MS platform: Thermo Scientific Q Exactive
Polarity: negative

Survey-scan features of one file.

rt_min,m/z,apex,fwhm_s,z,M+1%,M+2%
17.28,308.031,6.2e5,5,-,-,-
17.28,113.993,3.5e5,2,-,-,-
17.28,647.972,2.8e5,9,-,-,-
17.28,86.025,2.8e5,2,-,-,-
17.29,82.003,7.2e5,3,-,-,-
17.29,840.970,5.4e5,6,-,-,-
17.29,471.985,4.4e5,2,-,-,-
17.29,915.486,4.0e5,4,-,-,-
17.29,665.984,3.5e5,4,-,-,-
17.29,881.048,3.2e5,5,-,-,-
17.29,365.964,3.0e5,7,-,-,-
17.29,874.986,1.5e5,3,-,-,-
17.29,710.479,8.2e5,9,-,-,-
17.29,776.007,7.9e5,14,-,-,-
17.29,632.951,3.7e5,2,-,-,-
17.29,676.992,3.4e5,5,-,-,-
17.29,839.043,3.2e5,2,-,-,-
17.29,884.955,2.8e5,10,-,-,-
17.29,893.950,1.6e5,2,-,-,-
17.29,720.948,1.3e5,3,-,-,-
17.30,800.965,3.0e5,3,-,-,-
17.30,763.460,2.1e5,5,-,-,-
17.30,662.009,1.4e5,3,-,-,-
17.30,551.450,1.4e5,3,-,-,-
17.30,604.515,9.5e5,8,-,-,-
17.30,792.482,6.6e5,4,2,53,-
17.30,674.537,5.3e5,5,-,-,-
17.30,804.463,3.2e5,3,-,-,-
17.30,887.030,2.8e5,6,-,-,-
17.30,504.995,1.7e5,2,-,-,-
17.30,198.975,1.6e5,5,-,-,-
17.31,735.005,9.6e5,22,-,-,-
17.31,873.983,8.4e5,15,-,-,-
17.31,781.001,7.6e5,5,-,-,-
17.31,944.507,6.6e5,4,-,-,-
17.31,741.007,5.5e5,2,-,-,-
17.31,706.485,5.3e5,4,-,-,-
17.31,390.001,4.5e5,2,-,-,-
17.31,603.973,4.4e5,2,-,-,-
17.31,897.500,3.9e5,16,-,-,-
